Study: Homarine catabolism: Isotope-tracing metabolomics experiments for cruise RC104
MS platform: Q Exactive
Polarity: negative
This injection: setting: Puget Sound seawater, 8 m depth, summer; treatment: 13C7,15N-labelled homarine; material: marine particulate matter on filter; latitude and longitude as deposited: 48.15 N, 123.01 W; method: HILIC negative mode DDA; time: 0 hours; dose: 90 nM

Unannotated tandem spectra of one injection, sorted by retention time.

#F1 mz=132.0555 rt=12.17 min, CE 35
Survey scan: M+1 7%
MZ	Abundance
64.018	6
65.013	12
67.029	51
74.993	25
81.045	19
91.029	100
105.045	35
132.056	90

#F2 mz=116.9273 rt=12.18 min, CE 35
MZ	Abundance
57.033	2
73.028	13
76.990	2
77.112	1
90.008	6
99.008	1
99.925	22
116.927	100

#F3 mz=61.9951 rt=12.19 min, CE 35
MZ	Abundance
61.987	100
61.995	16

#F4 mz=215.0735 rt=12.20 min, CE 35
MZ	Abundance
65.957	11
66.965	23
74.992	2
78.958	3
92.049	3
93.053	4
132.983	3
138.039	3
140.011	2
142.996	4
144.000	5
144.008	5
147.100	8
148.961	12
149.115	14
174.940	3
192.951	3
215.073	100

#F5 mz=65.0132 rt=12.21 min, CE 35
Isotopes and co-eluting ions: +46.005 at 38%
MZ	Abundance
64.006	3
64.969	1
65.013	100

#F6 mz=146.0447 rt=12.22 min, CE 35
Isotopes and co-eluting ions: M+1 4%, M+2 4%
MZ	Abundance
102.055	100
128.034	49
146.045	26

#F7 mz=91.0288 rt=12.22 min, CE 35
MZ	Abundance
50.002	22
59.966	2
64.018	4
69.951	2
74.990	38
91.029	100

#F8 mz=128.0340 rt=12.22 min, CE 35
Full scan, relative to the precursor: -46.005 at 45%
MZ	Abundance
50.967	2
65.974	2
79.956	4
82.973	2
128.034	100

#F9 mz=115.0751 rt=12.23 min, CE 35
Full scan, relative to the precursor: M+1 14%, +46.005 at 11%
MZ	Abundance
71.013	20
71.049	12
73.039	15
74.993	43
102.848	4
115.075	100

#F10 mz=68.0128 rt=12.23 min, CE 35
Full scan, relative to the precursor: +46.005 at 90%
MZ	Abundance
50.002	38
65.997	3
68.013	100

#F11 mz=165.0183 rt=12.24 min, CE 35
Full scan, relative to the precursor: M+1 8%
MZ	Abundance
82.040	6
90.970	10
121.028	100
149.009	6
165.019	13

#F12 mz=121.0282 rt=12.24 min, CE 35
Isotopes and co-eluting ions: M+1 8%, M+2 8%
MZ	Abundance
65.013	11
65.997	13
78.951	7
79.029	8
93.033	34
94.992	17
113.869	7
121.028	100

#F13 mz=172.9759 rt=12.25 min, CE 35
MZ	Abundance
65.013	4
74.993	51
85.065	4
90.970	16
91.029	3
111.044	4
111.080	4
128.034	4
129.055	7
132.056	11
132.983	100
133.984	4
146.035	5
146.071	5
154.946	53
172.976	98

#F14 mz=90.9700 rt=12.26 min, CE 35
MZ	Abundance
50.002	6
61.903	1
67.077	1
74.990	11
90.970	100

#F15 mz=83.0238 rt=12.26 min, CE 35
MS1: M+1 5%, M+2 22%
MZ	Abundance
65.013	1
66.958	2
68.000	1
81.033	1
83.024	100

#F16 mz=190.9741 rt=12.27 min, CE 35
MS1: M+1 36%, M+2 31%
MZ	Abundance
90.970	2
108.055	1
132.983	2
150.959	1
164.939	5
172.964	1
190.974	100

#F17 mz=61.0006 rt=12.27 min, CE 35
MZ	Abundance
60.992	100

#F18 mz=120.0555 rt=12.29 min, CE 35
MZ	Abundance
61.987	6
65.013	3
79.029	5
93.008	2
120.056	100

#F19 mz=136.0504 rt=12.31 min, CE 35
MZ	Abundance
50.975	15
53.895	14
58.999	17
64.011	17
67.029	27
75.965	19
75.993	20
93.033	28
94.040	16
96.031	34
106.040	34
109.040	21
118.040	18
131.967	18
136.051	100

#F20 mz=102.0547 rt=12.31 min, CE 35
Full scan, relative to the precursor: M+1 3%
MZ	Abundance
66.966	2
73.028	10
74.993	4
75.993	3
76.909	2
78.978	3
84.044	2
102.055	100

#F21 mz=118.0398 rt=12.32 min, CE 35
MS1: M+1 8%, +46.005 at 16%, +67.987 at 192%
MZ	Abundance
64.018	61
65.013	27
69.080	13
74.953	13
77.013	28
91.029	47
100.925	29
118.040	100

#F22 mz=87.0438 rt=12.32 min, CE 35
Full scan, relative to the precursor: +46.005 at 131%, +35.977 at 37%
MZ	Abundance
62.854	4
68.913	4
81.691	4
87.044	100

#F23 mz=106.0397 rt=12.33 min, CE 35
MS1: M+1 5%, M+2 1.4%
MZ	Abundance
59.995	1
64.018	10
65.013	14
70.078	1
79.029	1
106.040	100

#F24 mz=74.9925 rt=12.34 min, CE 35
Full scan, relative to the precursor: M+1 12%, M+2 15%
MZ	Abundance
74.993	100

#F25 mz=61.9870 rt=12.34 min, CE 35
MZ	Abundance
61.987	100
61.995	17

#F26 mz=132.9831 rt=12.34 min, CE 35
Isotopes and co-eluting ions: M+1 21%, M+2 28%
MZ	Abundance
65.013	2
74.993	9
91.029	2
92.032	1
93.000	3
106.040	2
132.983	100

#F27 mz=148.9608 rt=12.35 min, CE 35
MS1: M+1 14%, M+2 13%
MZ	Abundance
74.993	59
75.993	2
148.961	100

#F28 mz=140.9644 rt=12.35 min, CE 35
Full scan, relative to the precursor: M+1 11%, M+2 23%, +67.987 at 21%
MZ	Abundance
63.961	6
74.993	100

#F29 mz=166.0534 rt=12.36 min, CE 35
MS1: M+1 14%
MZ	Abundance
79.956	49
80.964	4
122.032	4
124.051	2
166.053	100

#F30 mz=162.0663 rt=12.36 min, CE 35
MZ	Abundance
65.013	9
66.009	4
67.029	5
81.045	6
82.040	33
95.060	6
97.040	5
120.043	9
120.056	8
121.040	13
121.051	100
122.035	4
135.044	5
136.051	25
146.035	9

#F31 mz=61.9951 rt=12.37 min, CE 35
MZ	Abundance
61.987	100
61.995	18

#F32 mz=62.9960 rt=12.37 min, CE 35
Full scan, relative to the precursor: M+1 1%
MZ	Abundance
62.996	100

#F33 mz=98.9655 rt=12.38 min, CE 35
MZ	Abundance
60.992	95
75.025	95
82.953	100

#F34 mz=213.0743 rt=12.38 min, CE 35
MZ	Abundance
63.961	10
64.969	20
65.968	2
66.965	1
92.049	3
93.053	3
136.043	2
137.046	2
141.001	4
142.004	5
146.097	1
147.100	7
148.112	1
149.115	11
156.011	2
157.015	2
213.078	100

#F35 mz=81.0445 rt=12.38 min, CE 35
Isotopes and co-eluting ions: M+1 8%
MZ	Abundance
64.018	6
65.013	20
78.958	5
81.045	100

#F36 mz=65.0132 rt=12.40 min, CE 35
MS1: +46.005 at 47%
MZ	Abundance
64.005	2
64.969	1
65.013	100

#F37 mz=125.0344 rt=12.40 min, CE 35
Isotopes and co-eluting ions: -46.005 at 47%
MZ	Abundance
58.029	42
60.162	31
63.652	38
66.287	38
67.029	66
71.409	32
72.172	45
72.205	34
90.832	36
100.408	39
109.450	37
125.034	100

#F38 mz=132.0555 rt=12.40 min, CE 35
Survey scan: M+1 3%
MZ	Abundance
64.018	5
65.013	14
67.029	66
74.993	31
81.045	16
91.029	100
93.000	5
105.045	27
132.056	89

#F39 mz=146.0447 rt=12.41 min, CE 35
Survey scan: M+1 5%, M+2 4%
MZ	Abundance
102.055	100
128.034	48
146.045	29

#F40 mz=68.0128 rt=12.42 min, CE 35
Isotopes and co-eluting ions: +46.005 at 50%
MZ	Abundance
50.002	33
60.979	1
65.997	3
68.013	100

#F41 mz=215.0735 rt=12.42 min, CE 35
MZ	Abundance
65.957	12
66.965	23
74.993	2
92.049	3
93.053	4
132.983	2
138.038	3
142.996	4
144.000	5
144.008	6
147.100	7
148.961	13
149.115	14
158.007	2
159.011	2
174.941	3
192.951	3
215.074	100

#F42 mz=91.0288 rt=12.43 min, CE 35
MZ	Abundance
50.002	22
59.966	6
64.018	3
74.990	44
91.029	100

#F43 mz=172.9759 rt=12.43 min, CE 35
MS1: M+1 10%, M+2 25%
MZ	Abundance
65.013	5
74.993	50
90.970	14
132.056	9
132.983	100
146.035	6
154.946	37
172.976	85

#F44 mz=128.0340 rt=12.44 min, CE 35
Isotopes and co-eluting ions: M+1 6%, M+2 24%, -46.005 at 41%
MZ	Abundance
56.965	2
79.956	5
95.086	2
118.003	2
128.034	100

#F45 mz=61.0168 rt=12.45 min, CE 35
MZ	Abundance
60.992	100

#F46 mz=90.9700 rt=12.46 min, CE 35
MZ	Abundance
50.002	4
59.966	1
64.018	1
74.989	8
90.970	100

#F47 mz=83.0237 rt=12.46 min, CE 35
MZ	Abundance
65.013	1
66.958	1
83.024	100

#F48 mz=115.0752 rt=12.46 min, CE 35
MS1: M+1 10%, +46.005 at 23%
MZ	Abundance
71.013	16
71.049	22
73.039	17
74.992	34
88.018	5
105.089	5
115.075	100

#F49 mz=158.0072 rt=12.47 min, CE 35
MZ	Abundance
65.013	4
74.992	4
75.993	5
78.918	5
80.968	5
81.976	8
90.970	2
92.049	61
95.955	2
106.040	4
131.035	9
131.043	3
132.055	2
134.981	36
158.007	100

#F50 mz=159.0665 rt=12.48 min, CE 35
MZ	Abundance
59.013	13
65.013	41
74.993	63
76.990	19
78.918	100
85.028	11
91.029	10
93.053	16
97.028	10
106.040	63
115.039	23
115.075	16
118.040	18
119.048	9
132.056	38
132.983	24
135.982	17
159.066	60

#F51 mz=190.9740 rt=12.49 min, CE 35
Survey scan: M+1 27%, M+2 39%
MZ	Abundance
90.970	2
108.056	1
132.983	3
150.958	1
164.938	5
172.964	1
190.974	100

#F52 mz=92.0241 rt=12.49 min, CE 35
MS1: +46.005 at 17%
MZ	Abundance
50.002	7
65.013	100
92.024	72

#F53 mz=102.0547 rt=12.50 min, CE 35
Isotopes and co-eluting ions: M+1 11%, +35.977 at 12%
MZ	Abundance
54.983	4
64.069	3
73.028	18
74.993	4
75.988	4
75.993	6
102.055	100

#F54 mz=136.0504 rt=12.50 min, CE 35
MZ	Abundance
55.890	16
63.961	17
65.013	20
67.029	26
78.958	27
94.029	20
95.024	19
106.040	27
109.040	22
118.040	39
120.133	16
127.848	18
136.050	100

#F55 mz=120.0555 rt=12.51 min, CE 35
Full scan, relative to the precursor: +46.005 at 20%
MZ	Abundance
61.987	3
65.013	4
79.029	4
102.011	1
107.055	1
120.056	100

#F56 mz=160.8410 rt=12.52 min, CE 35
MZ	Abundance
65.013	11
71.049	13
73.028	8
76.990	9
80.916	100
91.029	6
94.963	13
99.044	19
101.023	21
103.919	13
115.039	7
117.055	12
119.060	9
120.056	7
132.983	15
134.035	23
134.981	7
143.034	23

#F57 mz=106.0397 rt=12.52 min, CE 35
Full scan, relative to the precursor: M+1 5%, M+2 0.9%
MZ	Abundance
54.956	1
56.916	1
59.995	1
64.018	11
65.013	14
72.940	1
73.102	1
73.941	1
106.040	100

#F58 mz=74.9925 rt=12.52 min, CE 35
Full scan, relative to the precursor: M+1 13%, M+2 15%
MZ	Abundance
74.993	100

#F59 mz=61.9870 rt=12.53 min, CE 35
MZ	Abundance
61.987	100
61.995	19

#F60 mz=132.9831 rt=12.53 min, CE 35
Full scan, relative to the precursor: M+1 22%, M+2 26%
MZ	Abundance
65.013	1
74.993	8
91.029	1
93.000	3
106.040	2
132.983	100

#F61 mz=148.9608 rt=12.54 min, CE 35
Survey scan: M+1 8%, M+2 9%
MZ	Abundance
74.993	58
148.961	100

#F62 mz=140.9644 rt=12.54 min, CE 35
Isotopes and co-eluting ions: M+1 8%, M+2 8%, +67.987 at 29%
MZ	Abundance
63.961	6
74.993	100

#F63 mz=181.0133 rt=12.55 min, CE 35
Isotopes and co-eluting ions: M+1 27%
MZ	Abundance
74.993	100
75.993	6
78.958	17
80.916	6
90.882	3
93.033	90
122.984	20
137.023	54
140.964	48
158.975	18
181.013	18

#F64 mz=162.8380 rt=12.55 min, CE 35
MZ	Abundance
56.994	4
65.013	8
65.997	4
66.008	5
81.045	5
82.040	33
95.060	11
97.040	5
106.040	4
109.039	3
120.043	6
120.055	12
121.040	15
121.051	100
122.035	4
135.044	4
136.050	22
146.035	6

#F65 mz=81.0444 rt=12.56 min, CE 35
MZ	Abundance
64.018	5
65.013	19
78.958	15
81.045	100

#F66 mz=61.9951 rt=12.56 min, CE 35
MZ	Abundance
61.987	100
61.995	19

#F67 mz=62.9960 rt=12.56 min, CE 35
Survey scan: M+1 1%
MZ	Abundance
62.996	100

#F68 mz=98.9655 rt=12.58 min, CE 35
MZ	Abundance
50.776	81
81.591	80
83.328	100
83.536	79
86.467	83
91.465	83

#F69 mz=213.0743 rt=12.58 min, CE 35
MZ	Abundance
63.961	10
64.969	22
65.968	2
66.965	1
92.049	3
93.053	3
136.043	3
137.046	2
141.001	4
142.004	4
146.097	1
147.100	7
148.112	1
149.115	13
156.011	1
157.015	2
213.078	100

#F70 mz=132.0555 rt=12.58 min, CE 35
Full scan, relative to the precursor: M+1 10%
MZ	Abundance
50.002	5
64.018	7
65.013	12
67.029	61
71.013	11
74.993	30
77.013	4
81.045	17
88.039	90
91.029	100
93.000	5
104.116	3
105.045	32
114.018	6
115.002	22
117.141	3
123.912	4
132.056	85

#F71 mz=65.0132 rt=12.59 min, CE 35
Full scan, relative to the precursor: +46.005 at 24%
MZ	Abundance
64.005	2
64.969	2
65.013	100

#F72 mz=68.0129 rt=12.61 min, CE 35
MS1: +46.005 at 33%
MZ	Abundance
50.002	40
65.997	3
68.013	100

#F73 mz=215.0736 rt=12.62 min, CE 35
MZ	Abundance
65.957	10
66.965	20
74.992	3
92.049	3
93.053	4
132.983	3
138.039	3
142.997	3
144.000	6
144.008	5
147.100	9
148.961	18
149.116	12
159.011	2
174.940	4
188.954	2
192.951	3
215.074	100

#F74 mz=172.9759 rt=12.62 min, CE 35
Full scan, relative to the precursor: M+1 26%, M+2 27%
MZ	Abundance
65.013	5
74.993	50
90.970	14
91.029	3
132.056	11
132.983	100
146.035	5
154.946	24
154.959	4
172.976	90
